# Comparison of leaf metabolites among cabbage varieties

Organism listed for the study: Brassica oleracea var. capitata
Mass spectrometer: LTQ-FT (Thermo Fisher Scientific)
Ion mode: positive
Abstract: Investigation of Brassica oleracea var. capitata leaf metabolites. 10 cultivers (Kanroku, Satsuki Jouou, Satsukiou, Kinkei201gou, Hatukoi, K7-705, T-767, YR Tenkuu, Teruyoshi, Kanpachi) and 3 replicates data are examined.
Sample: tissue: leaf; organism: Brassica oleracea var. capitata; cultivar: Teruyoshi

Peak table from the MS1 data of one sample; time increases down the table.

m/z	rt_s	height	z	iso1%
418.022	1244	1.4e5	-	-
235.176	1244	5.5e4	-	-
236.184	1246	6.7e4	-	-
437.148	1259	1.4e6	1	18
437.158	1260	4.8e4	-	-
235.180	1263	3.2e5	1	21
839.260	1263	5.8e4	-	-
869.271	1267	6.1e4	-	-
379.038	1273	6.8e4	-	-
235.178	1276	9.5e4	-	-
469.353	1278	5.1e4	-	-
503.191	1280	4.5e4	-	-
266.232	1282	4.5e4	-	-
235.180	1293	3.1e5	1	21
467.159	1293	2.3e5	1	15
348.166	1297	1.7e5	-	-
348.164	1297	4.0e4	-	-
379.038	1310	6.3e4	-	-
236.184	1323	6.3e4	-	-
469.353	1330	5.3e4	-	-
266.232	1348	4.5e4	-	-
236.184	1357	6.4e4	-	-
310.067	1360	1.3e5	-	-
496.131	1362	7.2e5	1	25
469.121	1362	1.7e5	1	32
540.946	1365	5.0e4	-	-
306.097	1376	5.5e5	1	16
628.213	1376	3.2e5	1	30
611.187	1376	1.6e5	1	39
914.370	1376	1.1e5	1	55
306.094	1376	1.1e5	-	-
306.091	1376	8.5e4	1	17
323.123	1377	6.4e5	1	18
323.121	1377	1.5e5	1	18
411.139	1377	1.2e5	1	18
323.117	1377	9.6e4	1	21
236.184	1377	6.6e4	-	-
394.113	1379	1.0e5	1	19
266.232	1379	4.2e4	-	-
236.184	1381	5.5e4	-	-
320.113	1385	5.4e4	-	-
494.116	1385	5.0e4	-	-
810.398	1393	5.9e4	-	-
531.170	1397	9.9e5	1	25
772.266	1397	3.9e5	1	41
772.227	1397	7.1e4	1	30
772.250	1397	5.4e4	1	30
336.107	1403	1.5e5	1	15
353.134	1403	1.4e5	1	19
391.045	1403	4.8e4	-	-
236.184	1405	6.9e4	-	-
526.142	1407	5.0e4	-	-
475.180	1416	5.4e4	-	-
742.255	1419	7.0e4	1	29
501.160	1419	6.5e4	-	-
469.353	1419	5.1e4	-	-
236.184	1423	7.4e4	-	-
379.038	1428	7.0e4	-	-
469.353	1441	5.2e4	-	-
266.232	1443	4.9e4	-	-
405.060	1445	1.4e5	1	18
540.946	1452	4.7e4	-	-
235.180	1455	3.4e5	-	-
457.206	1455	9.1e4	-	-
501.092	1469	1.1e5	-	-
178.035	1479	5.3e4	-	-
378.025	1488	6.2e4	-	-
526.142	1496	5.1e4	-	-
608.136	1502	4.2e4	1	22
737.228	1512	5.9e5	1	41
978.323	1512	1.8e5	1	53
737.194	1512	8.6e4	1	46
619.276	1524	1.2e5	1	35
236.184	1524	7.6e4	-	-
707.217	1533	9.8e4	-	-
469.353	1545	5.6e4	-	-
378.039	1545	4.3e4	-	-
235.180	1552	3.4e5	1	22
235.180	1575	3.6e5	-	-
266.232	1575	4.9e4	1	22
224.185	1592	4.2e4	-	-
737.228	1601	1.3e5	1	49
266.232	1611	4.5e4	-	-
235.180	1614	3.5e5	1	23
236.184	1633	7.3e4	-	-
266.232	1643	4.5e4	-	-
380.032	1645	1.4e5	1	23
379.038	1645	7.2e4	-	-
235.180	1651	3.6e5	-	-
469.353	1654	6.4e4	-	-
236.184	1665	6.7e4	-	-
236.184	1671	7.6e4	-	-
266.232	1675	4.4e4	-	-
540.946	1679	6.1e4	-	-
235.180	1689	3.7e5	1	21
469.353	1693	6.3e4	-	-
811.918	1699	4.0e4	-	-
236.184	1705	7.5e4	-	-
379.038	1708	7.1e4	-	-
377.041	1710	1.1e5	-	-
810.373	1713	5.3e4	-	-
235.180	1720	3.8e5	-	-
469.353	1745	6.3e4	-	-
266.232	1766	4.4e4	-	-
235.180	1773	3.9e5	1	18
236.184	1773	8.4e4	-	-
235.180	1789	3.7e5	-	-
235.180	1801	3.8e5	1	20
378.039	1810	5.2e4	-	-
235.180	1819	3.7e5	-	-
378.025	1821	7.6e4	-	-
379.038	1824	7.9e4	-	-
235.180	1833	4.0e5	1	21
379.038	1854	7.9e4	-	-
235.180	1861	4.1e5	-	-
811.418	1871	1.0e5	-	-
266.232	1871	4.6e4	-	-
376.029	1877	8.6e4	-	-
379.038	1877	7.9e4	-	-
236.184	1884	8.4e4	-	-
609.269	1888	6.0e4	-	-
235.180	1890	3.8e5	-	-
376.034	1890	1.3e5	-	-
236.184	1896	8.5e4	-	-
235.176	1905	7.2e4	-	-
235.180	1907	4.0e5	1	21
810.874	1932	4.2e4	-	-
236.184	1939	8.1e4	-	-
343.295	1943	6.8e4	-	-
235.180	1949	4.1e5	-	-
810.916	1956	2.1e5	-	-
469.353	1956	7.6e4	-	-
236.184	1958	8.0e4	-	-
236.184	1964	6.7e4	-	-
236.184	1977	8.4e4	-	-
266.232	1983	5.0e4	-	-
1118.721	1996	2.2e5	-	-
469.353	1996	8.1e4	1	46
1119.724	2018	1.4e5	1	44
469.353	2018	7.5e4	-	-
235.180	2022	3.9e5	-	-
235.180	2037	4.0e5	1	21
266.232	2041	4.8e4	-	-
236.184	2065	9.1e4	-	-
235.180	2071	4.1e5	-	-
236.184	2079	9.6e4	-	-
378.039	2085	5.5e4	-	-
379.038	2094	7.9e4	-	-
376.029	2118	9.0e4	-	-
236.184	2122	9.4e4	-	-
378.035	2124	5.6e5	-	-
380.032	2124	1.8e5	1	19
376.042	2124	5.2e4	-	-
609.291	2128	5.1e4	-	-
235.180	2140	4.3e5	-	-
379.038	2144	8.8e4	-	-
236.184	2158	9.8e4	-	-
266.233	2162	5.5e4	-	-
469.353	2172	6.4e4	-	-
377.041	2174	1.1e5	-	-
249.206	2180	5.0e4	-	-
236.184	2182	8.7e4	-	-
266.231	2186	4.3e4	-	-
387.180	2188	1.3e5	1	25
266.232	2190	2.3e5	1	14
404.206	2190	1.7e5	-	-
504.259	2190	7.4e4	1	26
995.453	2190	4.8e4	1	58
249.206	2191	7.6e4	-	-
639.258	2194	4.8e4	1	41
476.277	2196	1.3e5	1	42
469.353	2196	6.4e4	-	-
294.112	2199	8.4e4	-	-
253.077	2199	7.7e4	1	15
253.085	2201	7.0e6	1	17
505.164	2201	1.7e6	1	34
253.081	2201	1.2e6	1	16
254.085	2201	1.7e5	1	20
540.946	2205	8.9e4	-	-
861.359	2205	7.1e4	1	57
266.232	2208	6.0e4	-	-
235.180	2214	4.4e5	1	23
469.353	2214	6.9e4	-	-
266.232	2216	6.0e4	-	-
378.039	2216	4.9e4	-	-
518.324	2218	2.8e5	1	21
235.180	2223	4.3e5	-	-
1118.722	2224	1.8e5	-	-
236.184	2230	1.0e5	-	-
476.277	2233	1.3e5	1	40
469.353	2241	6.0e4	-	-
378.040	2243	5.4e4	-	-
518.324	2253	4.4e5	1	17
266.232	2261	4.8e4	-	-
235.180	2262	4.5e5	-	-
378.040	2262	6.0e4	-	-
236.184	2272	9.7e4	-	-
378.040	2276	5.1e4	-	-
266.232	2276	4.3e4	-	-
380.032	2278	1.7e5	-	-
